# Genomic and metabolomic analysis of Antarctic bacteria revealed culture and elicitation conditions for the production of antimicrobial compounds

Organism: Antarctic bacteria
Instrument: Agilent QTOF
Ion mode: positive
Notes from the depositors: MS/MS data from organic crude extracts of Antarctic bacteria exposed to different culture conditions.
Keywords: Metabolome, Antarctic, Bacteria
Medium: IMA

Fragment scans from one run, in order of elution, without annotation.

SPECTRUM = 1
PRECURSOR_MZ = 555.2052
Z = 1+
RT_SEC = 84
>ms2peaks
55.035 100, 74.028 60, 86.062 60, 118.999 42, 121.018 54, 123.016 48, 132.031 44, 134.004 52,
147.006 45, 160.013 53, 188.001 56, 193.941 60, 295.967 61, 340.943 60
END

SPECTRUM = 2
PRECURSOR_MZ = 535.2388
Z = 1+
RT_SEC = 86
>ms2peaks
86.061 12, 184.002 9, 185.982 18, 211.983 50, 212.987 13, 214.992 33, 225.959 11, 239.969 92,
240.972 21, 242.977 100, 243.979 14, 267.950 23, 284.974 8, 285.950 9
END

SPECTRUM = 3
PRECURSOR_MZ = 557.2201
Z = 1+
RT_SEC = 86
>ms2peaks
86.096 100, 110.098 16, 120.040 22, 138.121 17, 165.022 19, 179.111 22, 200.026 21, 200.074 24,
240.071 17, 241.101 24, 243.076 26, 269.053 42, 343.094 65, 354.095 20
END

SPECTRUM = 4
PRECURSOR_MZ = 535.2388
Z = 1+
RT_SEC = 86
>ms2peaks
86.095 8, 186.052 16, 203.076 14, 212.068 51, 213.074 12, 214.046 10, 214.078 13, 215.081 45,
226.046 11, 240.064 100, 241.066 13, 243.074 92, 244.073 11, 268.059 18
END

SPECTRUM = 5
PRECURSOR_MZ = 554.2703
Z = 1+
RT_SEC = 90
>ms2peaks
69.020 32, 86.077 63, 97.006 26, 107.027 19, 134.029 34, 150.022 100, 160.004 26, 160.040 19,
162.019 50, 176.032 29, 178.009 27, 200.027 33, 204.019 17, 228.016 23
END

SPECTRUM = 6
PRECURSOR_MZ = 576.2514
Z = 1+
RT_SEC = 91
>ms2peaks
73.073 32, 87.068 46, 108.056 51, 109.001 61, 130.063 44, 145.956 100, 151.042 52, 153.072 56,
199.005 86, 229.008 36, 258.016 55, 333.091 37, 371.040 31, 541.406 51
END

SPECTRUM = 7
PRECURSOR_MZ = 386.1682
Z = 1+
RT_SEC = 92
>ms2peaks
77.037 56, 106.031 66, 125.026 68, 127.053 27, 143.083 23, 146.061 100, 146.813 7, 157.031 25
END

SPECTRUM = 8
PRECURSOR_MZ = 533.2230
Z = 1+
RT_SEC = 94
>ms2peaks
107.050 13, 120.044 15, 197.073 12, 212.069 27, 213.064 21, 227.079 100, 229.086 13, 237.065 21,
240.064 15, 241.061 14, 255.076 59, 259.070 38, 283.072 18, 301.080 29
END

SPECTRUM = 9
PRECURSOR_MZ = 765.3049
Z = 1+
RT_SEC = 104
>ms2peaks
86.106 19, 142.039 53, 241.067 29, 332.962 41, 361.962 26, 389.986 100, 390.977 17, 405.972 32,
407.953 20, 429.008 29, 433.952 23, 446.980 20, 451.954 81, 490.979 20
END

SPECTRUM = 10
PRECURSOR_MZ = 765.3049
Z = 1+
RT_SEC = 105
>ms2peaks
86.096 58, 142.047 73, 241.115 40, 332.060 24, 333.048 44, 351.051 22, 372.088 22, 390.102 100,
391.108 22, 406.096 52, 429.151 23, 452.102 78, 453.112 37, 491.147 45
END

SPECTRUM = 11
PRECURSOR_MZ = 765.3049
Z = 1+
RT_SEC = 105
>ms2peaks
142.047 69, 241.116 36, 302.079 35, 332.064 27, 351.057 27, 390.104 100, 391.113 37, 408.075 53,
409.072 28, 429.156 33, 434.091 39, 452.110 64, 473.133 33, 491.141 40
END

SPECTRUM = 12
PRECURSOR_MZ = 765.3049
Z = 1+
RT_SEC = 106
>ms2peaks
86.093 25, 142.046 49, 241.114 32, 302.088 34, 307.068 23, 333.047 25, 351.054 31, 362.068 49,
372.097 27, 390.100 100, 391.100 32, 401.116 28, 429.142 35, 452.102 48
END

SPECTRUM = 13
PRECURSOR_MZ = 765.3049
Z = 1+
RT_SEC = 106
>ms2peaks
142.044 53, 241.111 47, 307.066 50, 333.040 70, 372.094 41, 390.103 100, 391.105 47, 406.091 35,
408.074 40, 419.099 35, 429.142 66, 445.142 59, 452.101 95, 553.151 41
END

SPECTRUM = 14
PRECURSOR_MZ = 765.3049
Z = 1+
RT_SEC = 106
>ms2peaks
142.045 41, 150.051 25, 200.067 29, 241.115 26, 333.044 53, 372.090 31, 390.105 100, 391.107 57,
400.112 27, 408.083 43, 435.098 27, 447.125 32, 452.103 62, 453.102 31
END

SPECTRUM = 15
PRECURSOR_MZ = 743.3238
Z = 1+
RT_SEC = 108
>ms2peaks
86.094 18, 150.054 28, 293.058 100, 294.077 19, 295.070 27, 311.064 23, 321.071 38, 322.079 24,
337.076 18, 348.095 42, 349.097 19, 352.093 37, 366.107 60, 367.107 15
END

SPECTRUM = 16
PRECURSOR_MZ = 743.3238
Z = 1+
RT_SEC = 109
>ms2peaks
86.095 6, 267.079 6, 293.055 100, 294.055 15, 294.082 15, 295.074 19, 311.062 16, 321.072 18,
322.076 14, 348.096 31, 352.090 17, 366.105 57, 367.107 11, 376.083 6
END

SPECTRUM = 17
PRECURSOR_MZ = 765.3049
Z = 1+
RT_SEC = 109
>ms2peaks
150.054 36, 200.067 95, 289.057 19, 302.088 36, 344.092 24, 372.087 24, 373.093 16, 390.102 100,
391.099 23, 406.096 25, 434.093 22, 447.124 27, 452.102 19, 491.146 32
END

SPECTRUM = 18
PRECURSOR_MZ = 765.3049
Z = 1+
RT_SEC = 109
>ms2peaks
142.046 32, 200.066 48, 255.103 21, 302.094 20, 373.088 22, 390.098 100, 408.099 28, 417.146 21,
429.145 32, 434.098 30, 447.123 25, 452.099 39, 487.156 22, 491.147 51
END

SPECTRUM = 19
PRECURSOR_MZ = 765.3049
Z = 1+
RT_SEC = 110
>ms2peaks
86.096 42, 150.051 27, 200.069 26, 302.087 38, 388.087 34, 390.108 100, 391.103 43, 392.098 22,
406.098 21, 408.112 49, 429.145 21, 452.102 48, 491.139 24, 491.155 22
END

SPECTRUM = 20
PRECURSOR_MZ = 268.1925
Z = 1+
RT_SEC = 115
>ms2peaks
52.025 38, 65.038 86, 77.037 26, 80.049 48, 89.035 41, 91.051 99, 107.059 100, 118.064 86,
128.061 27, 166.066 36, 167.072 79, 168.079 48, 169.083 40, 182.093 27
END

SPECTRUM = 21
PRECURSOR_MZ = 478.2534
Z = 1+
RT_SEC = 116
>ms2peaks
55.053 4, 86.099 6, 133.050 6, 148.073 17, 158.063 4, 161.084 4, 172.073 4, 174.053 5,
176.069 100, 177.071 8, 190.083 4, 200.069 3, 218.078 12, 219.083 4
END

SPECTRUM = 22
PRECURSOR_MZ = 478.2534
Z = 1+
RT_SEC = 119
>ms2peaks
84.073 6, 86.086 16, 95.039 5, 120.030 6, 134.042 6, 148.056 10, 150.036 5, 160.055 9,
176.050 100, 177.053 19, 178.052 5, 200.043 5, 201.050 7, 202.060 30
END

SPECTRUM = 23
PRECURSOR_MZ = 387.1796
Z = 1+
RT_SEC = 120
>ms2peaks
51.016 4, 55.047 4, 65.031 5, 69.024 4, 77.030 65, 78.035 3, 79.046 44, 80.049 3,
91.045 11, 93.059 5, 103.043 38, 104.049 3, 105.059 100, 106.062 10
END

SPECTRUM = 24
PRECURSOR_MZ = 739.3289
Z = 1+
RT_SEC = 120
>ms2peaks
86.087 14, 267.050 8, 293.025 100, 294.026 19, 294.053 9, 295.037 7, 311.034 25, 312.035 7,
322.050 6, 348.060 42, 349.063 7, 366.067 23, 367.072 4, 376.055 6
END

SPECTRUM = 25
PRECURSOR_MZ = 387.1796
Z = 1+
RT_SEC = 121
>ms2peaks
53.032 2, 57.027 2, 69.027 2, 77.031 54, 78.035 3, 79.046 44, 91.044 11, 93.062 2,
103.043 21, 104.049 4, 105.059 100, 106.063 11, 119.036 3, 250.944 2
END

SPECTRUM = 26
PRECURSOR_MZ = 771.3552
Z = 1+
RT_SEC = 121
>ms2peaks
86.087 15, 150.038 34, 293.023 71, 294.049 23, 295.037 16, 311.036 18, 321.040 17, 322.043 37,
337.049 12, 348.061 49, 349.060 13, 350.069 12, 366.068 100, 367.069 16
END

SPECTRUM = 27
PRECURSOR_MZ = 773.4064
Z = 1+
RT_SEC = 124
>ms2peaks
77.051 2, 86.112 33, 87.115 2, 132.124 2, 150.080 100, 151.082 9, 160.159 3, 170.142 2,
188.102 2, 189.133 5, 205.130 14, 206.115 4, 206.133 3, 233.130 12
END

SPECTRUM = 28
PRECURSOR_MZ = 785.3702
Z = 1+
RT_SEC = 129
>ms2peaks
86.096 16, 293.057 68, 294.052 13, 294.080 16, 295.072 22, 321.072 19, 322.080 39, 323.080 14,
337.073 9, 348.093 45, 349.096 11, 366.107 100, 367.108 21, 394.119 11
END

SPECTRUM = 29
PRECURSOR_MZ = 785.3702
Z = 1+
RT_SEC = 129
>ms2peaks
86.096 18, 293.056 69, 294.053 17, 294.082 21, 295.069 31, 311.060 12, 321.070 10, 322.079 38,
323.084 9, 337.080 10, 348.095 44, 349.097 11, 366.106 100, 367.105 23
END

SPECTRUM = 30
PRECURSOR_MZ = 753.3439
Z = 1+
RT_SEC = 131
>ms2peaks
72.079 8, 267.073 9, 277.080 9, 293.051 30, 294.077 7, 295.073 7, 322.074 7, 322.090 7,
337.079 12, 348.095 100, 349.096 17, 366.106 36, 367.107 11, 376.090 19
END

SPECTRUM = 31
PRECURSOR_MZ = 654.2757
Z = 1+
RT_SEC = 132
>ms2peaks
86.096 28, 96.044 10, 174.049 10, 277.082 11, 278.091 17, 293.054 75, 294.056 12, 294.075 10,
295.067 11, 320.098 23, 321.099 12, 334.082 11, 348.095 100, 349.095 24
END

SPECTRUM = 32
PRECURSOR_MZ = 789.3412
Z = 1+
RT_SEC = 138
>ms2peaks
86.094 8, 174.125 8, 345.101 9, 356.062 27, 362.065 10, 386.095 9, 390.098 14, 427.133 9,
531.218 10, 532.224 7, 557.198 100, 558.200 34, 559.211 10, 587.233 7
END

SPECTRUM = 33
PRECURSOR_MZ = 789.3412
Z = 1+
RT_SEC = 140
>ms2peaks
86.096 22, 150.054 15, 265.149 100, 266.148 43, 333.044 30, 345.104 23, 362.069 26, 390.104 16,
401.118 20, 406.098 15, 407.107 19, 417.078 15, 445.099 16, 575.201 18
END

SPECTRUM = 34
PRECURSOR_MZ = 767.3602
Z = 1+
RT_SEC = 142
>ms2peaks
86.095 14, 142.121 10, 293.057 9, 294.083 8, 295.075 4, 322.079 12, 322.111 4, 337.081 4,
348.098 100, 349.101 20, 350.108 6, 366.109 24, 367.110 6, 376.091 22
END

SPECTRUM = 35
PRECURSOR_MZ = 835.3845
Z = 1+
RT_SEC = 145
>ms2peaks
86.097 8, 182.113 30, 239.135 19, 240.141 10, 358.087 7, 359.105 10, 372.090 9, 390.100 7,
531.186 100, 532.185 30, 545.189 7, 560.212 12, 588.240 8, 604.230 8
END

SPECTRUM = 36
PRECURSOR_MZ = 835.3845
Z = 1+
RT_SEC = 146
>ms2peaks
182.111 27, 193.095 19, 239.134 35, 344.092 12, 373.087 9, 390.105 9, 419.091 13, 531.187 100,
532.186 40, 544.204 10, 560.196 13, 560.215 13, 561.205 13, 606.220 10
END

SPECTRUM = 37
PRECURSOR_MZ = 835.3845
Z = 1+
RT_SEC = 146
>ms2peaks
86.095 14, 130.087 14, 141.135 14, 182.114 42, 217.056 11, 239.133 64, 390.104 16, 531.191 100,
532.198 34, 545.203 16, 549.185 11, 560.206 13, 561.209 20, 604.227 12
END

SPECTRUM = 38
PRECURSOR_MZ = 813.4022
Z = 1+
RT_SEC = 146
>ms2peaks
293.054 50, 294.082 14, 295.071 14, 321.075 14, 322.079 28, 323.083 9, 337.076 10, 348.096 40,
349.097 11, 366.108 100, 367.107 18, 376.090 7, 394.123 13, 395.122 6
END

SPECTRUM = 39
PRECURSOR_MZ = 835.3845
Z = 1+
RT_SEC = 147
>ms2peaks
56.049 22, 159.099 21, 182.112 17, 239.133 30, 345.101 14, 346.113 16, 356.052 15, 388.082 18,
531.188 100, 532.189 44, 549.198 13, 557.196 19, 589.204 14, 747.321 14
END

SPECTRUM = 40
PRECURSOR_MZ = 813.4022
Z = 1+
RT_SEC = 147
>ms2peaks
86.093 10, 267.072 9, 293.054 34, 294.055 12, 294.078 9, 295.073 12, 321.075 9, 322.081 32,
323.081 9, 337.076 16, 348.095 32, 349.095 10, 366.105 100, 367.113 15
END

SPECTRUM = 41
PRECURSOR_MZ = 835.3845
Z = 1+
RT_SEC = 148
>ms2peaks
94.059 21, 150.055 33, 182.112 27, 183.120 20, 193.094 20, 231.108 41, 239.133 61, 283.169 32,
314.051 23, 531.185 100, 532.191 27, 557.199 29, 559.199 21, 588.235 20
END

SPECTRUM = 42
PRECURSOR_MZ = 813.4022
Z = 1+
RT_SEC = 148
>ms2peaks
86.097 15, 150.054 8, 293.055 59, 294.083 35, 295.073 13, 321.074 12, 322.076 38, 337.078 10,
348.093 23, 349.101 15, 350.105 9, 366.104 100, 367.111 15, 377.128 13
END

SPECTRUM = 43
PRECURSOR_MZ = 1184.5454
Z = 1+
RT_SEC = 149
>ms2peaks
161.065 19, 392.215 29, 505.153 28, 507.181 22, 557.200 23, 650.237 16, 694.265 100, 695.271 31,
749.307 35, 793.333 99, 794.336 80, 817.374 43, 818.366 16, 1184.537 20
END

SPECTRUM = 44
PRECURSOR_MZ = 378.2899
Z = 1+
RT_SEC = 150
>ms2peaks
55.032 25, 65.011 8, 93.019 23, 107.016 33, 108.025 5, 118.003 7, 119.012 16, 167.005 100,
168.010 42, 169.012 7, 183.017 19, 184.024 56, 185.026 10, 195.011 9
END

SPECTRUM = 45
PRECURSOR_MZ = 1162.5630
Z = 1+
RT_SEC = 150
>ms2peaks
86.060 22, 149.994 36, 347.957 20, 365.958 100, 366.958 20, 375.938 38, 404.949 19, 420.973 17,
438.980 32, 439.983 16, 448.960 58, 449.961 15, 466.962 23, 476.945 21
END

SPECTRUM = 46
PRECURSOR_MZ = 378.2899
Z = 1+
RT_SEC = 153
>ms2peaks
55.064 17, 92.063 7, 93.072 44, 107.078 14, 108.085 11, 119.078 6, 166.092 9, 167.101 100,
168.108 47, 169.117 9, 183.122 19, 184.128 45, 185.130 9, 195.122 18
END

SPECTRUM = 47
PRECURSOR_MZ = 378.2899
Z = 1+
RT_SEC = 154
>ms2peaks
55.063 31, 92.067 10, 93.074 34, 107.077 51, 117.063 14, 118.073 20, 166.094 16, 167.102 100,
168.108 71, 183.120 14, 184.132 65, 185.139 9, 195.129 12, 196.131 9
END

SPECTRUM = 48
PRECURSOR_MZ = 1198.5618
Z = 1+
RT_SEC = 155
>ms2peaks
150.082 4, 205.134 8, 239.174 5, 283.214 4, 392.284 5, 449.222 5, 593.311 4, 650.359 20,
651.354 5, 694.388 100, 695.391 38, 696.392 12, 817.510 7, 818.520 5
END

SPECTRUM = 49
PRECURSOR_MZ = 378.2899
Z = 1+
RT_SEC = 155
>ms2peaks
55.063 37, 68.023 7, 77.052 7, 93.073 27, 107.080 25, 115.068 7, 117.064 12, 167.101 100,
168.106 54, 169.114 16, 183.121 20, 184.131 64, 185.136 12, 195.128 11
END

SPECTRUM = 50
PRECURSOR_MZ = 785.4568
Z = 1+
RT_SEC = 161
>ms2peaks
86.095 18, 169.088 10, 174.054 33, 195.088 9, 196.097 19, 197.106 100, 198.108 26, 200.070 96,
201.074 17, 211.118 12, 224.093 10, 225.137 52, 226.139 15, 423.184 9
END

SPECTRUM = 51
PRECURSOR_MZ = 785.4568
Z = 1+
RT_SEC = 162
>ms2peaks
174.053 48, 175.055 7, 196.096 18, 197.106 64, 198.107 18, 200.068 100, 201.072 11, 211.119 11,
224.092 12, 225.138 32, 226.140 14, 259.103 8, 423.177 9, 424.173 7
END

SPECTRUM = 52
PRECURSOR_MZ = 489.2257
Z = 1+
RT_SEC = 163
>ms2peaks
55.055 1, 65.038 3, 77.038 11, 78.041 1, 79.053 12, 83.047 2, 91.054 9, 92.053 1,
93.070 3, 103.054 5, 105.069 100, 106.073 7, 119.049 4, 128.064 1
END

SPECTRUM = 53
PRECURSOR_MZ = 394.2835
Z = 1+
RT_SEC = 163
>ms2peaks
55.053 100, 77.036 12, 92.047 30, 93.055 83, 106.029 19, 107.060 56, 116.043 16, 120.076 12,
134.045 37, 167.070 27, 181.074 16, 182.082 19, 183.091 62, 184.099 85
END

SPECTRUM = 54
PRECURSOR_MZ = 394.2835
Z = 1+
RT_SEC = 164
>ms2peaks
55.053 54, 65.038 25, 80.048 23, 92.048 67, 93.057 96, 107.060 51, 118.058 24, 120.081 16,
133.036 15, 135.094 16, 166.060 16, 183.090 100, 184.098 55, 185.097 18
END

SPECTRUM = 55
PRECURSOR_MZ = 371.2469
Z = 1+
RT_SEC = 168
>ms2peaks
115.054 1, 156.076 1, 157.088 11, 158.095 9, 168.077 2, 182.098 5, 184.111 12, 198.123 2,
324.156 2, 325.169 7, 326.167 2, 339.185 100, 340.188 24, 341.195 4
END

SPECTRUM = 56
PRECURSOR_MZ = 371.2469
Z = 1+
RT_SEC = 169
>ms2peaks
157.087 13, 158.094 8, 181.085 3, 182.094 8, 183.098 3, 184.111 17, 310.156 2, 324.160 2,
325.167 9, 326.170 3, 339.186 100, 340.187 24, 341.186 2, 355.216 3
END

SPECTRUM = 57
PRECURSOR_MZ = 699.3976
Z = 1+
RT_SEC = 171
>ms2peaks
169.083 12, 173.046 25, 183.093 18, 184.093 12, 195.088 31, 196.091 13, 197.106 21, 210.115 100,
211.120 96, 224.129 18, 225.137 15, 290.100 13, 382.150 46, 383.153 15
END

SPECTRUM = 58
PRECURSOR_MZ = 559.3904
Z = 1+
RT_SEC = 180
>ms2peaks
158.096 27, 174.126 31, 198.126 100, 199.133 22, 214.158 37, 341.195 37, 355.211 29, 356.222 31,
357.230 30, 371.246 96, 372.247 29, 514.321 67, 515.321 35, 528.340 25
END

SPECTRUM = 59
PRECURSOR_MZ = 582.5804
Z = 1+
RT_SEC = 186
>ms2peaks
55.064 7, 56.066 6, 57.080 100, 67.066 6, 69.081 18, 70.077 23, 71.098 30, 81.087 4,
86.120 4, 88.090 57, 89.091 5, 95.104 4, 311.350 6, 313.349 4
END
